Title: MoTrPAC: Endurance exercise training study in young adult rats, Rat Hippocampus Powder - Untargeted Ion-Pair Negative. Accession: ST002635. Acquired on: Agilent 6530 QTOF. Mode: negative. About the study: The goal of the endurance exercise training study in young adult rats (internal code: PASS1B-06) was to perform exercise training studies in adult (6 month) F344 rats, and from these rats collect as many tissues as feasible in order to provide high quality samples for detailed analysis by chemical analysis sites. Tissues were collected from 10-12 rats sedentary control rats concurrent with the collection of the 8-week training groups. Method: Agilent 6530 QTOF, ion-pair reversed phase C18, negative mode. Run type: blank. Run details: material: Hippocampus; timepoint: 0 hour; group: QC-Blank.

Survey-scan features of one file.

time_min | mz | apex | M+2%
16.11 | 231.944 | 2.7e3 | -
16.11 | 338.240 | 2.4e3 | -
16.17 | 741.809 | 9.6e3 | -
16.19 | 366.226 | 4.1e3 | -
16.19 | 363.252 | 4.1e3 | -
16.19 | 1124.206 | 2.4e3 | -
16.21 | 281.249 | 1.3e4 | -
16.21 | 448.229 | 2.1e3 | -
16.24 | 1166.696 | 1.1e4 | -
16.34 | 826.786 | 1.0e4 | -
16.45 | 822.611 | 3.2e3 | -
16.47 | 470.262 | 6.2e3 | 23
16.55 | 978.594 | 2.3e4 | 25
16.55 | 915.598 | 1.5e4 | 24
16.72 | 544.281 | 2.4e3 | -
16.72 | 1019.489 | 2.1e3 | -
16.74 | 794.543 | 5.3e3 | -
16.74 | 417.322 | 3.1e3 | -
16.90 | 906.544 | 2.3e3 | -
16.92 | 793.536 | 1.1e4 | -
16.94 | 846.556 | 2.2e3 | -
16.97 | 878.513 | 2.9e3 | -
17.00 | 762.534 | 3.0e3 | -
17.00 | 729.596 | 2.8e3 | -
17.02 | 365.268 | 1.8e4 | -
17.02 | 951.897 | 1.3e4 | 40
17.02 | 589.518 | 6.4e3 | -
17.02 | 450.245 | 5.5e3 | -
17.02 | 447.271 | 5.3e3 | -
17.02 | 453.220 | 2.5e3 | -
17.02 | 671.521 | 2.1e3 | -
17.04 | 283.265 | 4.5e4 | 3
17.04 | 368.242 | 1.5e4 | -
17.04 | 567.536 | 5.4e3 | -
17.04 | 529.275 | 2.2e3 | -
17.05 | 532.249 | 2.7e3 | -
17.07 | 1091.481 | 3.4e3 | -
17.09 | 1056.819 | 2.7e3 | 46
17.09 | 817.578 | 2.1e3 | -
17.10 | 1005.501 | 7.2e3 | -
